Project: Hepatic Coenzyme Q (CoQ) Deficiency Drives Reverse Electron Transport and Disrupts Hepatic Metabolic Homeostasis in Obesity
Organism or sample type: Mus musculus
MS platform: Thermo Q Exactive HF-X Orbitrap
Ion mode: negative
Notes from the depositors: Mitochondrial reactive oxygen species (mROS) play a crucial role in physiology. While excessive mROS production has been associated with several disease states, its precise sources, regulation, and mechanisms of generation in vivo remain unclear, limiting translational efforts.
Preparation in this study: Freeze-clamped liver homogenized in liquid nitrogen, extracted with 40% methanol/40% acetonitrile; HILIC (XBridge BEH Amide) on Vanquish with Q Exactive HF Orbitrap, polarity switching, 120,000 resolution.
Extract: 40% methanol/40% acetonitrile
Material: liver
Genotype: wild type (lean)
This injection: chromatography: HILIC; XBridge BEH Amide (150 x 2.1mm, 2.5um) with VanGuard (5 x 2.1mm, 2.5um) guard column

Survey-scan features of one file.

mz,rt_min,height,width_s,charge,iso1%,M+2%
159.066,6.20,1.6e4,12,-,-,-
192.052,6.20,1.6e4,17,-,-,-
163.025,6.20,1.5e4,17,-,-,-
154.948,6.22,1.8e5,16,-,-,-
178.945,6.22,1.8e5,12,-,-,-
236.759,6.22,1.4e5,12,-,-,-
249.841,6.22,1.3e5,16,-,-,-
87.009,6.22,8.6e4,17,-,-,-
152.044,6.22,8.3e4,6,-,-,-
132.982,6.22,7.5e4,15,-,-,-
157.873,6.22,6.5e4,13,-,-,-
288.052,6.22,5.8e4,6,-,-,-
234.047,6.22,5.4e4,6,-,-,-
99.972,6.22,4.5e4,8,-,-,-
236.916,6.22,4.3e4,4,-,-,-
99.926,6.22,3.9e4,9,-,-,-
145.051,6.22,3.6e4,13,-,-,-
165.019,6.22,3.5e4,8,-,-,-
128.036,6.22,3.4e4,12,-,-,-
322.968,6.22,3.4e4,10,-,-,-
100.968,6.22,3.3e4,6,-,-,-
370.055,6.22,3.2e4,5,-,-,-
134.894,6.22,3.0e4,16,-,-,-
132.896,6.22,2.8e4,16,-,-,-
224.804,6.22,2.7e4,16,-,-,-
238.912,6.22,2.5e4,5,-,-,-
456.996,6.22,2.5e4,15,-,-,-
238.757,6.22,2.5e4,12,-,-,-
184.919,6.22,2.3e4,16,-,-,-
201.855,6.22,2.1e4,16,-,-,-
236.879,6.22,2.0e4,16,-,-,-
253.217,6.22,1.9e4,17,-,-,-
90.971,6.22,1.7e4,6,-,-,-
193.036,6.22,1.7e4,6,-,-,-
115.004,6.22,1.7e4,15,-,-,-
362.960,6.22,1.7e4,8,-,-,-
136.991,6.22,1.6e4,10,-,-,-
384.951,6.22,1.6e4,12,-,-,-
310.034,6.22,1.6e4,5,-,-,-
177.949,6.22,1.5e4,8,-,-,-
204.971,6.24,5.6e4,9,-,-,-
404.971,6.24,2.4e4,9,-,-,-
270.943,6.24,2.2e4,9,-,-,-
281.108,6.24,1.8e4,6,-,-,-
156.943,6.24,1.6e4,5,-,-,-
102.056,6.26,2.5e4,9,-,-,-
144.067,6.29,4.7e4,8,-,-,-
132.021,6.29,3.0e4,35,-,-,-
138.020,6.29,2.7e4,23,-,-,-
505.001,6.29,2.6e4,12,-,-,-
568.977,6.29,2.3e4,8,-,-,-
509.022,6.31,1.6e5,5,-,-,-
545.015,6.31,1.4e5,5,-,-,-
567.007,6.31,1.3e5,5,-,-,-
265.075,6.31,1.2e5,5,-,-,-
120.017,6.31,1.1e5,5,-,-,-
511.017,6.31,1.1e5,5,-,-,-
155.033,6.31,1.1e5,6,-,-,-
171.028,6.31,1.0e5,5,-,-,-
140.604,6.31,9.4e4,7,-,-,-
143.991,6.31,9.4e4,6,-,-,-
141.432,6.31,8.7e4,5,-,-,-
417.322,6.31,8.0e4,6,-,-,-
94.975,6.31,7.8e4,6,-,-,-
122.022,6.31,7.7e4,7,-,-,-
141.247,6.31,7.4e4,5,-,-,-
267.091,6.31,7.3e4,5,-,-,-
627.019,6.31,6.5e4,5,-,-,-
166.984,6.31,4.4e4,6,-,-,-
283.029,6.31,4.1e4,8,-,-,-
82.003,6.31,3.5e4,5,-,-,-
302.999,6.31,3.4e4,5,-,-,-
140.311,6.31,3.0e4,6,-,-,-
317.977,6.31,2.5e4,12,-,-,-
233.924,6.31,2.0e4,11,-,-,-
328.984,6.33,1.5e5,11,-,-,-
198.050,6.33,7.1e4,5,-,-,-
113.024,6.33,6.5e4,8,-,-,-
115.040,6.33,6.2e4,40,-,-,-
532.983,6.33,5.5e4,6,-,-,-
197.093,6.33,5.5e4,9,-,-,-
171.139,6.33,5.0e4,11,-,-,-
209.004,6.33,4.1e4,6,-,-,-
142.012,6.33,4.0e4,6,-,-,-
360.990,6.33,3.9e4,9,-,-,-
131.072,6.33,2.8e4,11,-,-,-
196.994,6.35,1.8e5,6,-,-,-
450.980,6.35,4.0e4,10,-,-,-
123.020,6.35,1.5e4,11,-,-,-
276.870,6.37,1.6e5,4,-,-,-
116.918,6.37,1.4e5,25,-,-,-
128.033,6.37,1.1e5,6,-,-,-
194.875,6.37,1.1e5,4,-,-,-
232.925,6.37,8.3e4,5,-,-,-
127.897,6.37,7.0e4,18,-,-,-
97.976,6.37,6.6e4,5,-,-,-
232.979,6.37,6.0e4,20,-,-,-
181.917,6.37,5.5e4,19,-,-,-
129.092,6.37,4.9e4,37,-,-,-
84.009,6.37,4.7e4,11,-,-,-
374.042,6.37,4.5e4,4,-,-,-
292.039,6.37,4.4e4,5,-,-,-
155.947,6.37,3.4e4,5,-,-,-
434.949,6.37,2.8e4,24,-,-,-
157.871,6.37,2.2e4,11,-,-,-
141.043,6.37,2.1e4,5,-,-,-
142.999,6.37,2.1e4,11,-,-,-
129.889,6.37,2.0e4,18,-,-,-
253.218,6.37,1.9e4,22,-,-,-
140.942,6.37,1.9e4,6,-,-,-
135.971,6.37,1.6e4,25,-,-,-
180.924,6.39,1.8e5,19,-,-,-
137.918,6.39,1.7e5,6,-,-,-
246.030,6.39,1.4e5,6,-,-,-
78.966,6.39,1.4e5,10,-,-,-
173.958,6.39,9.8e4,16,-,-,-
273.886,6.39,7.3e4,19,-,-,-
328.033,6.39,6.8e4,6,-,-,-
178.816,6.39,6.6e4,24,-,-,-
368.977,6.39,6.5e4,19,-,-,-
139.916,6.39,6.1e4,4,-,-,-
116.899,6.39,5.7e4,9,-,-,-
172.023,6.39,5.1e4,6,-,-,-
176.818,6.39,5.0e4,25,-,-,-
276.008,6.39,4.4e4,5,-,-,-
210.036,6.39,4.3e4,6,-,-,-
139.915,6.39,4.2e4,6,-,-,-
118.897,6.39,3.3e4,6,-,-,-
241.968,6.39,3.3e4,39,-,-,-
358.011,6.39,3.2e4,6,-,-,-
157.994,6.39,3.0e4,9,-,-,-
224.804,6.39,2.8e4,20,-,-,-
184.919,6.39,2.3e4,19,-,-,-
159.870,6.39,2.3e4,23,-,-,-
141.092,6.39,1.7e4,7,-,-,-
216.827,6.39,1.7e4,10,-,-,-
202.988,6.39,1.6e4,19,-,-,-
129.020,6.41,1.8e5,20,-,-,-
145.014,6.41,1.7e5,9,-,-,-
159.887,6.41,8.6e4,9,-,-,-
116.900,6.41,7.2e4,11,-,-,-
239.970,6.41,6.8e4,82,-,-,-
181.917,6.41,6.1e4,21,-,-,-
99.926,6.41,5.9e4,18,-,-,-
157.873,6.41,5.4e4,22,-,-,-
187.098,6.41,5.0e4,6,-,-,-
144.006,6.41,4.5e4,6,-,-,-
144.976,6.41,4.5e4,15,-,-,-
410.036,6.41,4.2e4,6,-,-,-
256.809,6.41,4.0e4,18,-,-,-
95.980,6.41,3.9e4,28,-,-,-
282.111,6.41,3.2e4,6,-,-,-
111.009,6.41,2.8e4,13,-,-,-
135.929,6.41,2.8e4,27,-,-,-
217.061,6.41,2.6e4,28,-,-,-
164.929,6.41,1.9e4,18,-,-,-
255.771,6.41,1.9e4,18,-,-,-
224.993,6.41,1.6e4,20,-,-,-
247.985,6.41,1.5e4,25,-,-,-
147.030,6.43,1.8e5,16,-,-,-
87.009,6.43,1.1e5,7,-,-,-
183.028,6.43,3.2e4,6,-,-,-
163.025,6.43,2.1e4,7,-,-,-
192.052,6.45,1.8e4,8,-,-,-
209.031,6.45,1.7e4,20,-,-,-
105.019,6.45,1.5e4,9,-,-,-
216.924,6.47,3.3e4,13,-,-,-
426.962,6.47,1.5e4,7,-,-,-
374.993,6.49,9.0e4,19,-,-,-
238.757,6.49,8.8e4,15,-,-,-
330.663,6.49,4.2e4,14,-,-,-
214.799,6.49,4.0e4,25,-,-,-
332.660,6.49,3.8e4,14,-,-,-
254.811,6.49,3.6e4,16,-,-,-
254.961,6.49,2.9e4,18,-,-,-
456.996,6.49,2.8e4,16,-,-,-
334.658,6.49,2.8e4,14,-,-,-
202.027,6.49,2.7e4,23,-,-,-
314.980,6.49,2.4e4,15,-,-,-
182.940,6.49,2.3e4,13,-,-,-
396.983,6.49,2.3e4,15,-,-,-
327.047,6.49,2.2e4,7,-,-,-
340.995,6.49,2.1e4,16,-,-,-
292.946,6.49,1.6e4,7,-,-,-
182.922,6.51,6.3e4,13,-,-,-
132.067,6.51,3.3e4,10,-,-,-
262.955,6.51,3.3e4,24,-,-,-
328.665,6.51,2.1e4,8,-,-,-
196.871,6.51,1.6e4,17,-,-,-
276.714,6.51,1.6e4,17,-,-,-
365.136,6.53,1.9e4,5,-,-,-
259.130,6.56,3.2e4,10,-,-,-
116.072,6.58,1.2e5,7,-,-,-
421.002,6.58,5.8e4,30,-,-,-
87.045,6.58,5.7e4,16,-,-,-
127.051,6.58,3.8e4,7,-,-,-
302.948,6.58,2.6e4,23,-,-,-
198.075,6.58,2.5e4,7,-,-,-
182.940,6.58,2.3e4,12,-,-,-
510.935,6.58,2.2e4,18,-,-,-
218.922,6.58,1.9e4,18,-,-,-
568.977,6.58,1.8e4,16,-,-,-
163.908,6.58,1.5e4,22,-,-,-
246.981,6.60,1.8e5,33,-,-,-
256.996,6.60,1.5e5,27,-,-,-
212.054,6.60,7.6e4,11,-,-,-
322.968,6.60,7.1e4,23,-,-,-
404.971,6.60,6.0e4,19,-,-,-
362.960,6.60,4.9e4,22,-,-,-
486.974,6.60,4.0e4,28,-,-,-
346.929,6.60,3.9e4,21,-,-,-
428.932,6.60,3.8e4,12,-,-,-
180.943,6.60,3.7e4,16,-,-,-
195.906,6.60,3.1e4,23,-,-,-
236.953,6.60,2.7e4,19,-,-,-
337.078,6.60,2.7e4,8,-,-,-
414.985,6.60,2.6e4,11,-,-,-
368.920,6.60,1.8e4,21,-,-,-
244.906,6.60,1.6e4,16,-,-,-
498.983,6.60,1.6e4,13,-,-,-
161.885,6.60,1.5e4,11,-,-,-
338.999,6.62,1.1e5,23,-,-,-
129.092,6.62,5.2e4,5,-,-,-
280.957,6.62,3.9e4,20,-,-,-
332.982,6.62,3.2e4,16,-,-,-
386.922,6.62,2.9e4,16,-,-,-
526.967,6.62,2.7e4,10,-,-,-
286.917,6.62,2.6e4,23,-,-,-
114.934,6.62,2.5e4,12,-,-,-
143.072,6.62,2.4e4,35,-,-,-
159.066,6.62,2.3e4,18,-,-,-
338.942,6.62,2.1e4,17,-,-,-
202.029,6.62,2.1e4,15,-,-,-
118.970,6.62,1.8e4,19,-,-,-
592.939,6.62,1.6e4,11,-,-,-
141.110,6.62,1.5e4,16,-,-,-
272.891,6.62,1.5e4,15,-,-,-
182.933,6.62,1.5e4,10,-,-,-
326.909,6.62,1.5e4,19,-,-,-
193.036,6.66,1.1e5,10,-,-,-
270.943,6.68,1.0e5,21,-,-,-
115.004,6.68,9.5e4,5,-,-,-
286.974,6.68,9.2e4,27,-,-,-
352.946,6.68,5.3e4,27,-,-,-
310.935,6.68,5.2e4,20,-,-,-
267.109,6.68,4.1e4,7,-,-,-
376.907,6.68,3.1e4,14,-,-,-
220.945,6.68,3.0e4,25,-,-,-
444.963,6.68,3.0e4,18,-,-,-
392.938,6.68,2.3e4,23,-,-,-
468.925,6.68,1.7e4,19,-,-,-
141.079,6.68,1.6e4,10,-,-,-
334.897,6.68,1.6e4,17,-,-,-
458.911,6.68,1.6e4,9,-,-,-
452.893,6.68,1.5e4,18,-,-,-
195.101,6.71,7.9e4,8,-,-,-
280.029,6.71,2.6e4,12,-,-,-
173.094,6.73,3.3e4,8,-,-,-
195.150,6.73,2.8e4,12,-,-,-
304.918,6.73,2.1e4,19,-,-,-
165.041,6.75,1.3e5,9,-,-,-
162.960,6.75,6.6e4,14,-,-,-
188.940,6.75,5.7e4,16,-,-,-
90.972,6.75,5.5e4,9,-,-,-
228.932,6.75,5.5e4,14,-,-,-
240.965,6.75,4.3e4,23,-,-,-
204.913,6.75,2.4e4,16,-,-,-
294.904,6.75,2.4e4,16,-,-,-
195.202,6.75,1.7e4,14,-,-,-
194.901,6.77,8.0e4,8,-,-,-
195.200,6.77,6.8e4,12,-,-,-
277.974,6.77,4.8e4,13,-,-,-
321.019,6.77,2.4e4,7,-,-,-
242.080,6.77,2.0e4,5,-,-,-
182.989,6.77,1.6e4,25,-,-,-
217.033,6.80,1.6e5,11,1,9,-
366.080,6.80,1.4e5,8,-,-,-
299.036,6.80,4.9e4,13,-,-,-
296.945,6.80,4.2e4,20,-,-,-
359.058,6.80,3.3e4,11,-,-,-
316.994,6.80,2.9e4,8,-,-,-
353.041,6.80,2.8e4,10,-,-,-
456.022,6.80,1.9e4,5,-,-,-
223.044,6.80,1.5e4,9,-,-,-
413.092,6.82,1.8e5,6,1,15,-
450.986,6.82,1.3e5,14,-,-,-
505.116,6.82,1.1e5,13,1,23,-
452.981,6.82,8.9e4,13,1,28,-
391.110,6.82,6.4e4,5,-,-,-
587.119,6.82,3.2e4,12,-,-,-
581.102,6.82,2.9e4,10,-,-,-
432.975,6.82,2.5e4,14,-,-,-
195.426,6.82,2.0e4,19,-,-,-
243.050,6.82,1.9e4,13,-,-,-
194.800,6.82,1.9e4,13,-,-,-
194.677,6.82,1.9e4,15,-,-,-
565.137,6.84,7.4e4,12,-,-,-
619.171,6.84,4.6e4,6,-,-,-
194.379,6.84,3.0e4,17,-,-,-
195.727,6.84,2.9e4,15,-,-,-
559.149,6.84,2.8e4,6,-,-,-
75.009,6.84,2.4e4,17,-,-,-
207.927,6.84,1.6e4,47,-,-,-
499.099,6.86,8.2e4,8,-,-,-
147.020,6.86,5.4e4,66,-,-,-
439.078,6.86,4.8e4,9,-,-,-
559.120,6.86,4.6e4,9,-,-,-
628.177,6.86,3.3e4,5,-,-,-
279.016,6.86,2.7e4,8,-,-,-
341.338,6.86,2.4e4,5,-,-,-
536.940,6.86,2.4e4,6,-,-,-
166.018,6.86,2.3e4,8,-,-,-
159.030,6.86,2.2e4,13,-,-,-
781.198,6.86,2.2e4,6,-,-,-
171.067,6.86,2.1e4,4,-,-,-
228.205,6.86,2.1e4,24,-,-,-
354.997,6.86,2.0e4,9,-,-,-
198.898,6.86,1.9e4,5,-,-,-
537.395,6.86,1.8e4,6,-,-,-
415.110,6.86,1.6e4,8,-,-,-
99.972,6.89,1.7e5,50,1,7,-
156.998,6.89,1.3e5,58,-,-,-
705.209,6.89,1.2e5,6,1,31,-
363.091,6.89,1.1e5,9,1,14,-
194.951,6.89,5.2e4,17,-,-,-
499.108,6.89,4.8e4,9,-,-,-
181.917,6.89,4.4e4,13,-,-,-
787.214,6.89,3.8e4,9,-,-,-
207.830,6.89,3.4e4,51,-,-,-
847.236,6.89,3.2e4,8,-,-,-
727.191,6.89,2.8e4,8,-,-,-
97.976,6.89,2.6e4,55,-,-,-
153.934,6.89,2.6e4,10,-,-,-
340.878,6.89,2.5e4,6,-,-,-
439.086,6.89,1.9e4,8,-,-,-
507.158,6.89,1.8e4,10,-,-,-
195.010,6.89,1.8e4,14,-,-,-
195.019,6.89,1.8e4,14,-,-,-
194.945,6.89,1.5e4,15,-,-,-
187.098,6.91,1.2e5,9,-,-,-
165.020,6.91,9.8e4,16,-,-,-
533.137,6.91,9.1e4,9,1,28,-
477.147,6.91,5.7e4,6,-,-,-
145.051,6.91,5.4e4,23,-,-,-
194.953,6.91,4.3e4,13,-,-,-
195.103,6.91,3.5e4,13,-,-,-
439.008,6.91,3.2e4,6,-,-,-
459.045,6.91,3.0e4,6,-,-,-
441.006,6.91,2.7e4,5,-,-,-
173.082,6.91,2.6e4,34,-,-,-
249.987,6.91,2.4e4,8,-,-,-
185.155,6.91,1.9e4,10,-,-,-
414.964,6.91,1.8e4,12,-,-,-
445.094,6.93,7.6e4,13,1,25,-
232.014,6.93,6.8e4,10,-,-,-
535.152,6.93,4.7e4,8,-,-,-
385.073,6.93,2.2e4,8,-,-,-
190.004,6.93,2.2e4,10,-,-,-
155.932,6.93,1.7e4,9,-,-,-
101.061,6.95,1.5e5,51,-,-,-
260.953,6.95,1.0e5,33,-,-,-
195.003,6.95,7.4e4,12,-,-,-
200.986,6.95,5.9e4,34,-,-,-
374.861,6.95,5.2e4,21,-,-,-
182.922,6.95,4.5e4,27,-,-,-
467.077,6.95,4.3e4,13,-,-,-
114.017,6.95,3.7e4,13,-,-,-
527.097,6.95,3.2e4,8,-,-,-
377.856,6.95,2.6e4,20,-,-,-
400.893,6.95,2.0e4,10,-,-,-
270.893,6.95,1.8e4,48,-,-,-
157.051,6.95,1.8e4,55,-,-,-
373.008,6.97,3.7e4,12,-,-,-
171.924,6.97,3.1e4,10,-,-,-
254.811,6.97,2.4e4,17,-,-,-
171.039,6.97,2.1e4,12,-,-,-
336.811,6.97,1.9e4,16,-,-,-
276.875,6.97,1.7e4,19,-,-,-
342.922,6.97,1.7e4,19,-,-,-
212.801,6.99,7.5e4,31,-,-,-
215.950,6.99,4.7e4,12,-,-,-
216.796,6.99,3.9e4,30,-,-,-
217.948,6.99,2.4e4,7,-,-,-
132.841,6.99,1.8e4,12,-,-,-
222.036,6.99,1.7e4,13,-,-,-
214.799,7.01,7.7e4,17,-,-,-
103.004,7.01,7.0e4,25,-,-,-
182.938,7.01,5.4e4,32,-,-,-
256.809,7.01,2.5e4,34,-,-,-
258.957,7.01,2.0e4,31,-,-,-
280.029,7.01,2.0e4,8,-,-,-
134.837,7.01,1.9e4,12,-,-,-
294.942,7.03,1.5e5,21,-,-,-
246.982,7.03,1.5e5,17,1,7,-
270.943,7.03,1.5e5,15,-,-,-
158.939,7.03,1.3e5,34,-,-,-
286.974,7.03,9.7e4,16,-,-,-
196.995,7.03,8.6e4,17,-,-,-
319.885,7.03,8.5e4,20,-,-,-
194.906,7.03,8.0e4,9,-,-,-
